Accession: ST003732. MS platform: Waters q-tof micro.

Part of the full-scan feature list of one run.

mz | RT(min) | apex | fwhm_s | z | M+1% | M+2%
722.505 | 6.32 | 1.6e3 | 3 | - | - | -
186.221 | 6.32 | 1.6e3 | 3 | 1 | 13 | -
732.653 | 6.32 | 1.5e3 | 2 | - | - | -
338.342 | 6.34 | 2.6e3 | 17 | - | - | -
906.262 | 6.35 | 1.3e3 | 3 | 1 | 73 | 85
701.409 | 6.36 | 2.0e3 | 14 | - | - | -
186.223 | 6.37 | 1.3e3 | 5 | - | - | -
685.431 | 6.44 | 1.5e3 | 6 | - | - | -
722.509 | 6.45 | 2.0e3 | 30 | - | - | -
664.450 | 6.45 | 1.5e3 | 3 | - | - | -
832.677 | 6.46 | 1.6e3 | 2 | - | - | -
708.508 | 6.48 | 1.9e3 | 7 | - | - | -
716.658 | 6.52 | 1.7e3 | 2 | - | - | -
623.481 | 6.53 | 7.2e3 | 3 | 1 | 44 | 25
607.507 | 6.53 | 2.8e3 | 3 | 1 | 48 | 12
643.577 | 6.53 | 2.8e3 | 3 | 1 | 32 | 15
685.439 | 6.53 | 1.3e3 | 4 | - | - | -
602.551 | 6.53 | 8.5e3 | 2 | 1 | 44 | -
367.335 | 6.53 | 3.8e3 | 2 | 1 | 28 | 7
630.579 | 6.53 | 3.2e3 | 2 | 1 | 54 | -
385.346 | 6.54 | 3.8e3 | 2 | 1 | 31 | -
226.952 | 6.55 | 2.0e3 | 18 | - | - | -
846.291 | 6.59 | 4.3e3 | 3 | - | - | -
847.294 | 6.59 | 4.0e3 | 2 | 1 | 85 | 40
326.378 | 6.63 | 1.5e3 | 28 | - | - | -
846.690 | 6.65 | 4.7e3 | 1 | 1 | 46 | 17
708.519 | 6.66 | 1.3e3 | 1 | - | - | -
186.222 | 6.66 | 1.6e3 | 9 | - | - | -
878.817 | 6.71 | 2.9e3 | 3 | 1 | 50 | 20
904.834 | 6.72 | 1.8e3 | 3 | 1 | 69 | -
279.102 | 6.74 | 1.4e3 | 1 | - | - | -
550.588 | 6.76 | 1.4e3 | 1 | - | - | -
301.141 | 6.80 | 1.6e3 | 14 | - | - | -
708.510 | 6.83 | 1.9e3 | 12 | - | - | -
721.500 | 6.83 | 2.0e3 | 2 | - | - | -
719.559 | 6.85 | 1.2e5 | 4 | 1 | 47 | 19
771.572 | 6.85 | 4.5e3 | 2 | 1 | 38 | 9
664.456 | 6.85 | 2.7e3 | 4 | - | - | -
698.630 | 6.86 | 9.8e5 | 2 | 1 | 42 | 11
703.585 | 6.86 | 1.5e5 | 3 | 1 | 44 | 12
467.410 | 6.86 | 6.3e4 | 2 | 1 | 34 | 6
739.657 | 6.86 | 4.0e4 | 3 | 1 | 51 | 15
725.641 | 6.86 | 1.5e4 | 3 | - | - | -
754.692 | 6.86 | 5.5e3 | 2 | 1 | 55 | 15
726.660 | 6.86 | 9.3e4 | 3 | 1 | 47 | 11
706.595 | 6.87 | 2.7e3 | 3 | 1 | 18 | -
742.668 | 6.87 | 1.5e3 | 3 | - | - | -
723.566 | 6.87 | 1.3e3 | 2 | - | - | -
708.503 | 6.88 | 1.9e3 | 1 | - | - | -
288.921 | 6.89 | 1.4e3 | 12 | - | - | -
923.307 | 6.90 | 1.9e3 | 3 | 1 | 50 | 46
920.310 | 6.90 | 4.2e3 | 3 | 1 | 86 | -
708.512 | 6.90 | 1.8e3 | 7 | - | - | -
701.408 | 6.92 | 1.3e3 | 4 | - | - | -
186.223 | 6.93 | 1.5e3 | 2 | - | - | -
326.379 | 6.93 | 1.3e3 | 8 | - | - | -
722.512 | 6.94 | 1.9e3 | 9 | 1 | 25 | -
708.505 | 6.97 | 1.4e3 | 3 | - | - | -
721.507 | 6.99 | 3.2e3 | 9 | - | - | -
701.409 | 7.03 | 1.7e3 | 8 | - | - | -
733.576 | 7.05 | 2.6e3 | 2 | 1 | 51 | 16
717.597 | 7.05 | 1.8e3 | 2 | 1 | 45 | -
712.644 | 7.06 | 1.5e3 | 1 | - | - | -
906.850 | 7.06 | 3.6e3 | 2 | 1 | 69 | -
708.511 | 7.07 | 1.7e3 | 7 | - | - | -
578.590 | 7.07 | 1.6e3 | 1 | - | - | -
600.570 | 7.07 | 1.5e3 | 2 | - | - | -
186.222 | 7.14 | 1.6e3 | 24 | - | - | -
700.658 | 7.14 | 1.3e3 | 3 | 1 | 57 | -
997.332 | 7.17 | 1.9e3 | 2 | 1 | 55 | 34
701.405 | 7.17 | 1.6e3 | 4 | - | - | -
994.333 | 7.17 | 4.0e3 | 2 | 1 | 95 | 85
326.382 | 7.18 | 1.5e3 | 2 | - | - | -
721.506 | 7.19 | 3.9e3 | 8 | - | - | -
885.670 | 7.21 | 2.6e3 | 1 | - | - | -
908.748 | 7.21 | 1.3e3 | 2 | 1 | 50 | -
747.588 | 7.22 | 1.5e3 | 2 | 1 | 55 | -
158.964 | 7.23 | 1.5e3 | 23 | - | - | -
726.661 | 7.24 | 2.0e3 | 3 | - | - | -
369.345 | 7.24 | 1.8e3 | 3 | - | - | -
149.133 | 7.24 | 1.5e3 | 3 | - | - | -
338.342 | 7.24 | 3.0e3 | 18 | 1 | 28 | 11
584.542 | 7.24 | 2.8e3 | 3 | - | - | -
1156.003 | 7.25 | 8.9e3 | 3 | 1 | 99 | 47
663.454 | 7.25 | 7.0e3 | 5 | 1 | 43 | -
589.496 | 7.25 | 3.7e3 | 3 | 1 | 41 | -
1151.041 | 7.25 | 1.9e3 | 2 | - | - | -
175.148 | 7.25 | 1.6e3 | 2 | - | - | -
147.117 | 7.25 | 1.4e3 | 2 | - | - | -
285.257 | 7.25 | 1.4e3 | 3 | - | - | -
367.336 | 7.25 | 3.8e4 | 3 | 1 | 29 | -
161.132 | 7.25 | 2.3e3 | 3 | 1 | 13 | -
288.921 | 7.28 | 1.3e3 | 16 | - | - | -
722.510 | 7.30 | 1.8e3 | 12 | - | - | -
722.524 | 7.32 | 1.6e3 | 1 | - | - | -
664.455 | 7.33 | 2.4e3 | 2 | - | - | -
701.410 | 7.35 | 1.8e3 | 8 | - | - | -
685.434 | 7.35 | 1.5e3 | 4 | - | - | -
934.884 | 7.37 | 2.2e3 | 2 | 1 | 55 | 20
708.509 | 7.38 | 1.8e3 | 8 | - | - | -
701.404 | 7.40 | 1.4e3 | 3 | - | - | -
1068.353 | 7.41 | 2.9e3 | 1 | 1 | 94 | 92
721.509 | 7.42 | 3.3e3 | 13 | - | - | -
901.720 | 7.46 | 1.6e3 | 3 | - | - | -
917.703 | 7.46 | 4.3e3 | 2 | 1 | 46 | -
896.761 | 7.46 | 1.8e3 | 2 | 1 | 78 | -
701.415 | 7.46 | 1.6e3 | 3 | - | - | -
896.772 | 7.46 | 2.3e3 | 2 | 1 | 62 | -
902.732 | 7.46 | 2.1e3 | 1 | 1 | 26 | -
901.729 | 7.46 | 2.0e3 | 3 | - | - | -
722.505 | 7.46 | 1.5e3 | 3 | - | - | -
917.691 | 7.47 | 2.2e3 | 2 | - | - | -
186.223 | 7.48 | 1.4e3 | 7 | - | - | -
338.345 | 7.48 | 2.6e3 | 6 | - | - | -
813.634 | 7.49 | 1.5e3 | 5 | 1 | 62 | -
239.150 | 7.49 | 1.3e3 | 5 | - | - | -
722.512 | 7.50 | 1.9e3 | 12 | - | - | -
701.411 | 7.51 | 1.4e3 | 2 | - | - | -
288.923 | 7.51 | 1.5e3 | 9 | - | - | -
326.378 | 7.51 | 1.3e3 | 7 | - | - | -
301.141 | 7.52 | 1.8e3 | 29 | - | - | -
158.965 | 7.53 | 1.8e3 | 14 | - | - | -
685.437 | 7.53 | 1.5e3 | 5 | - | - | -
708.510 | 7.54 | 2.0e3 | 4 | 1 | 40 | -
785.670 | 7.54 | 1.9e3 | 1 | - | - | -
288.925 | 7.55 | 1.3e3 | 2 | - | - | -
780.709 | 7.55 | 2.3e3 | 3 | - | - | -
149.024 | 7.56 | 5.8e3 | 45 | - | - | -
338.342 | 7.57 | 3.6e3 | 7 | 1 | 30 | -
663.454 | 7.58 | 9.4e3 | 12 | - | - | -
806.721 | 7.58 | 2.4e3 | 3 | - | - | -
708.723 | 7.58 | 1.5e3 | 2 | - | - | -
301.286 | 7.61 | 1.5e3 | 4 | - | - | -
1160.034 | 7.61 | 7.5e4 | 3 | 1 | 85 | 36
1155.079 | 7.61 | 5.3e4 | 2 | 1 | 90 | 38
1138.052 | 7.61 | 2.5e4 | 3 | 1 | 89 | 35
149.133 | 7.61 | 2.0e4 | 3 | 1 | 15 | -
203.180 | 7.61 | 1.6e4 | 3 | 1 | 18 | -
257.227 | 7.61 | 1.6e4 | 3 | 1 | 22 | -
937.874 | 7.61 | 1.5e4 | 3 | 1 | 74 | 27
287.274 | 7.61 | 1.3e4 | 3 | 1 | 23 | 4
229.195 | 7.61 | 9.2e3 | 3 | 1 | 21 | -
163.148 | 7.61 | 8.1e3 | 3 | 1 | 12 | -
109.102 | 7.61 | 7.9e3 | 3 | 1 | 9 | -
121.102 | 7.61 | 6.4e3 | 2 | - | - | -
179.180 | 7.61 | 5.9e3 | 3 | - | - | -
95.086 | 7.61 | 5.4e3 | 3 | 1 | 11 | -
151.148 | 7.61 | 3.7e3 | 3 | 1 | 12 | -
111.117 | 7.61 | 3.5e3 | 3 | 1 | 7 | -
271.242 | 7.61 | 3.3e3 | 3 | 1 | 16 | -
261.257 | 7.61 | 3.2e3 | 3 | 1 | 23 | -
177.164 | 7.61 | 3.1e3 | 3 | 1 | 17 | -
299.274 | 7.61 | 2.8e3 | 3 | - | - | -
119.086 | 7.61 | 2.2e3 | 3 | - | - | -
159.117 | 7.61 | 2.1e3 | 3 | - | - | -
125.133 | 7.61 | 2.1e3 | 3 | - | - | -
569.526 | 7.61 | 2.1e3 | 4 | 1 | 47 | -
241.194 | 7.61 | 2.0e3 | 3 | - | - | -
221.226 | 7.61 | 1.9e3 | 3 | 1 | 22 | -
1176.006 | 7.61 | 1.9e3 | 4 | 1 | 82 | -
216.183 | 7.61 | 1.9e3 | 3 | - | - | -
369.352 | 7.61 | 1.2e6 | 3 | 1 | 28 | 4
586.556 | 7.61 | 6.4e4 | 3 | 1 | 43 | 10
147.117 | 7.61 | 2.7e4 | 3 | 1 | 13 | -
591.511 | 7.61 | 2.5e4 | 4 | 1 | 44 | 10
243.211 | 7.61 | 2.4e4 | 3 | 1 | 21 | -
175.149 | 7.61 | 2.0e4 | 3 | 1 | 15 | -
189.164 | 7.61 | 1.6e4 | 3 | 1 | 15 | -
259.242 | 7.61 | 1.4e4 | 2 | 1 | 26 | -
273.258 | 7.61 | 1.0e4 | 3 | 1 | 23 | -
205.196 | 7.61 | 8.4e3 | 3 | - | - | -
217.195 | 7.61 | 8.3e3 | 3 | 1 | 23 | -
123.117 | 7.61 | 6.0e3 | 3 | 1 | 12 | -
193.195 | 7.61 | 5.1e3 | 4 | 1 | 17 | -
245.226 | 7.61 | 5.1e3 | 3 | 1 | 19 | -
369.663 | 7.61 | 4.8e3 | 2 | - | - | -
201.164 | 7.61 | 4.5e3 | 3 | 1 | 21 | -
285.257 | 7.61 | 4.2e3 | 3 | 1 | 27 | -
369.560 | 7.61 | 3.5e3 | 2 | - | - | -
231.210 | 7.61 | 2.6e3 | 3 | 1 | 16 | -
107.086 | 7.61 | 2.5e3 | 3 | - | - | -
187.148 | 7.61 | 1.7e3 | 4 | - | - | -
105.070 | 7.61 | 1.4e3 | 3 | - | - | -
314.291 | 7.61 | 1.3e3 | 3 | - | - | -
161.133 | 7.62 | 4.5e4 | 3 | 1 | 13 | -
135.117 | 7.62 | 2.4e4 | 3 | 1 | 13 | -
219.211 | 7.62 | 1.2e4 | 3 | 1 | 19 | -
247.242 | 7.62 | 9.1e3 | 3 | 1 | 24 | -
165.164 | 7.62 | 4.5e3 | 3 | 1 | 14 | -
133.102 | 7.62 | 3.8e3 | 3 | 1 | 14 | -
137.133 | 7.62 | 3.3e3 | 3 | 1 | 12 | -
207.211 | 7.62 | 3.0e3 | 3 | 1 | 18 | -
191.179 | 7.62 | 2.5e3 | 3 | 1 | 19 | -
235.240 | 7.62 | 2.3e3 | 3 | 1 | 17 | -
83.086 | 7.62 | 1.7e3 | 3 | - | - | -
93.070 | 7.62 | 1.5e3 | 3 | - | - | -
233.227 | 7.62 | 1.6e4 | 2 | 1 | 18 | -
386.378 | 7.62 | 4.4e3 | 3 | 1 | 34 | -
607.485 | 7.62 | 3.3e3 | 4 | 1 | 46 | -
97.101 | 7.62 | 2.7e3 | 3 | - | - | -
